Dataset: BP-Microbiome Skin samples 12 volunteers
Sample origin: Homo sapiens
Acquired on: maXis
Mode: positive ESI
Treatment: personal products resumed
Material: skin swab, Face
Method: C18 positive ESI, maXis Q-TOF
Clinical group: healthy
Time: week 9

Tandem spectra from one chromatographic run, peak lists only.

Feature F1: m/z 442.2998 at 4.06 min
103.074 332
104.080 160
117.092 160
147.099 323
153.090 174
173.120 177
181.085 146
184.104 149
197.106 202
202.130 177
244.181 146
261.137 155
275.127 157
279.138 155
330.974 155
341.218 160
385.108 182
396.216 174
416.118 157
425.194 166
425.235 163
442.302 1000

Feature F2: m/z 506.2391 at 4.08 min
87.040 404
131.054 477
137.059 371
145.045 397
155.101 583
167.046 371
193.094 371
243.139 364
249.158 490
267.101 397
281.161 371
309.166 411
310.154 1000
321.064 371
354.704 411
393.195 384
471.201 391
481.957 457
487.263 430
499.652 503
503.311 464
504.194 483

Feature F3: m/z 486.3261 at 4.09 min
101.056 365
103.077 572
133.097 214
147.101 562
158.104 211
166.065 288
168.111 225
183.113 267
188.137 232
195.104 214
199.129 232
219.105 211
221.122 207
243.144 228
261.079 214
339.095 211
369.188 200
451.275 232
467.228 263
476.764 214
484.320 211
486.329 1000

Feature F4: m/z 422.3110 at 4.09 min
84.043 550
109.099 633
111.043 504
135.118 514
149.020 624
155.084 514
170.068 523
172.025 578
173.114 651
197.148 615
227.135 596
229.145 1000
236.098 550
247.156 707
252.166 578
269.171 881
269.193 716
303.705 578
325.083 633
351.249 798
369.273 697
403.254 523

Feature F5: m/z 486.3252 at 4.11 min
87.046 307
103.076 688
131.108 272
143.129 460
147.101 456
152.947 282
173.084 287
189.131 292
199.092 302
241.127 302
243.132 282
271.088 302
277.214 287
335.196 317
397.237 272
402.121 381
430.287 307
448.310 302
449.254 302
483.319 302
484.244 267
486.331 1000

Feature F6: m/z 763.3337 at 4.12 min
137.063 238
137.100 238
175.074 242
194.092 206
195.043 220
201.120 238
207.135 231
209.072 191
213.053 231
215.126 245
297.127 213
327.119 195
329.095 242
355.114 253
361.206 238
362.231 220
475.324 227
530.566 202
562.207 235
571.170 202
653.794 209
763.336 1000

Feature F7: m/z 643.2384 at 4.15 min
117.087 460
143.110 423
145.049 518
167.073 474
173.138 518
196.046 460
214.099 489
221.125 460
225.081 533
229.086 569
278.187 416
299.094 416
306.093 453
321.229 540
381.143 555
387.133 467
417.159 1000
423.215 482
441.108 416
515.311 474
570.918 525
585.209 416

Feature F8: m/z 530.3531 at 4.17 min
93.070 443
103.072 1000
173.080 467
188.133 517
192.095 492
203.072 533
215.098 492
229.139 467
250.216 434
278.185 434
288.106 484
289.085 443
325.119 434
358.672 484
399.181 524
412.242 656
473.176 434
475.293 533
507.502 508
526.595 451
527.010 639
530.352 1000

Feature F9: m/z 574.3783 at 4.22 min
137.061 292
156.038 273
165.075 330
172.046 282
173.078 244
177.108 287
207.141 316
223.137 373
261.117 354
335.200 263
337.107 660
346.112 254
369.192 278
421.316 287
423.236 340
447.141 273
459.163 316
473.302 378
515.370 244
523.350 268
568.845 407
574.378 1000

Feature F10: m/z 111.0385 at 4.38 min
87.003 826
96.010 1000
97.026 899
99.032 869

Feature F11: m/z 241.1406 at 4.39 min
83.084 373
137.054 522
166.124 261
175.118 291
183.099 254
189.048 396
205.111 239
205.157 343
213.088 321
217.897 45
222.149 187
223.119 433
224.132 351
235.090 455
241.138 1000

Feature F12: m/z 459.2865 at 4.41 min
109.062 397
121.105 423
154.947 327
158.084 321
177.052 314
183.100 321
188.128 346
207.143 327
209.168 333
212.099 372
213.112 333
221.155 474
239.122 782
239.186 359
267.123 359
279.160 359
367.172 353
383.179 346
407.271 359
441.231 321
456.249 378
457.237 1000

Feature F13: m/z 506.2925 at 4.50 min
115.057 408
125.109 456
137.126 442
155.096 490
163.111 463
173.091 401
181.116 401
193.804 408
227.130 666
230.133 442
245.136 1000
253.176 510
257.064 456
264.098 469
265.142 429
321.213 422
336.865 436
349.188 456
453.263 558
471.258 830
488.195 476
500.700 436

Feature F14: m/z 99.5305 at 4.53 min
79.016 403
88.005 734
88.025 653
97.031 1000

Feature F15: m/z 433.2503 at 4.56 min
95.087 750
101.046 750
149.131 600
156.071 725
167.063 675
169.099 750
196.138 637
199.134 625
218.079 687
226.104 1000
227.116 925
235.096 700
247.072 700
250.140 675
294.249 600
322.108 750
334.124 650
352.215 662
397.219 612
414.258 675
417.278 787
431.255 775

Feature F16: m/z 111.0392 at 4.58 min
74.975 592
87.005 612
94.963 663
96.012 867
97.028 1000
99.016 806
103.120 775
109.035 663

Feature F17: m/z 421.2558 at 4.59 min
83.049 638
125.095 521
127.110 532
134.107 649
154.100 968
163.074 532
171.135 1000
177.126 585
195.148 691
207.072 553
213.111 543
220.945 638
227.140 574
272.147 543
296.172 649
316.704 755
358.706 606
382.203 723
387.240 596
388.079 638
419.242 532
421.261 564

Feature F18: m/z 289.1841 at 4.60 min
101.058 427
109.097 419
111.041 448
123.115 500
124.112 331
149.090 448
170.117 419
175.160 375
181.121 397
190.168 338
226.214 1000
226.242 625
227.119 390
227.212 485
252.062 471
255.159 566
265.126 316
270.245 382
271.170 765
273.175 353
287.266 441
289.180 309

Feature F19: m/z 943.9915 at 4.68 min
167.080 539
177.057 484
255.104 492
259.171 445
275.057 445
328.162 453
336.107 539
343.118 469
345.095 492
349.139 445
373.055 406
391.170 398
415.140 461
531.336 414
535.270 398
551.325 477
641.224 492
706.991 414
843.737 461
890.255 461
902.420 406
943.990 1000

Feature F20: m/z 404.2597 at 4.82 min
99.041 471
111.047 504
116.042 537
139.044 447
148.046 455
163.114 577
167.055 439
170.124 455
179.105 496
193.115 463
226.211 423
229.169 439
267.162 471
270.248 1000
275.199 439
316.188 431
369.237 862
371.207 415
376.141 447
384.320 431
389.262 431
402.312 431

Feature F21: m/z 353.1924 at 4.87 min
99.043 187
107.086 191
145.141 230
171.103 191
175.110 302
189.133 196
222.087 215
233.153 268
242.122 225
299.197 330
305.175 268
310.929 316
313.162 359
319.217 196
328.151 215
332.215 234
336.249 354
343.299 220
343.719 230
350.422 201
351.212 239
353.196 1000

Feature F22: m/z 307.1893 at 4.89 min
121.061 604
135.074 604
135.115 430
138.059 407
162.106 465
165.088 477
169.086 419
171.093 442
173.091 407
189.130 1000
204.085 256
210.112 419
213.062 616
215.019 477
236.207 244
236.241 395
238.075 686
243.178 791
256.086 837
285.054 430
289.177 628
305.179 419

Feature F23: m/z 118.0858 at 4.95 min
99.948 94
118.087 1000

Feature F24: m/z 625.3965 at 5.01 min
133.087 407
161.100 383
171.138 1000
177.089 364
177.107 383
193.126 543
225.083 340
241.152 340
279.161 376
311.209 414
317.129 352
334.193 352
338.259 451
377.114 346
445.214 389
512.301 414
608.843 395
616.874 543
616.906 370
617.378 383
619.885 364
623.449 488

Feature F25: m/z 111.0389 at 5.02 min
74.896 487
79.018 539
88.024 624
89.043 539
91.027 581
96.010 453
97.028 1000
99.024 649
109.037 564

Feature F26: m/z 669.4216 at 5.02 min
89.058 416
127.113 423
171.135 852
171.171 458
189.125 408
195.114 430
198.134 408
217.107 584
220.109 430
285.138 479
337.110 486
339.223 416
354.230 416
365.131 423
586.383 542
649.295 458
653.393 465
661.426 634
661.502 408
662.398 430
666.347 599
669.421 1000

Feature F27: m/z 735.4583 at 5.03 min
133.084 322
139.185 226
171.138 1000
183.099 226
185.095 201
192.067 219
230.813 233
250.219 216
280.754 198
337.066 212
340.128 244
387.229 223
481.261 226
537.816 201
679.330 223
710.399 251
726.950 601
727.446 272
729.430 208
733.419 205
733.459 297
735.461 523

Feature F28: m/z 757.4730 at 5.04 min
133.083 508
171.140 1000
211.134 468
216.833 452
244.122 460
251.078 452
256.137 437
257.143 595
281.137 468
343.104 460
356.229 444
415.258 770
463.360 524
509.219 452
522.220 484
584.151 540
685.918 540
706.478 428
726.962 540
740.423 516
749.472 738
757.481 437

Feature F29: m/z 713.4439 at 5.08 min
94.040 295
109.064 383
171.137 290
174.070 290
177.110 312
178.112 301
188.126 519
193.126 312
201.114 312
205.115 323
211.116 350
232.137 350
233.074 350
268.138 295
298.180 372
354.221 1000
379.240 317
396.746 328
433.200 579
504.318 339
596.336 350
707.400 552

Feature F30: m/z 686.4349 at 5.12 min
99.043 323
133.094 161
165.089 265
171.137 1000
172.141 331
177.123 176
184.077 173
185.137 219
223.075 176
242.197 167
293.135 176
307.120 167
354.222 862
355.224 329
370.193 205
371.265 184
372.227 167
400.266 208
625.322 199
639.087 216
669.404 392
686.441 666
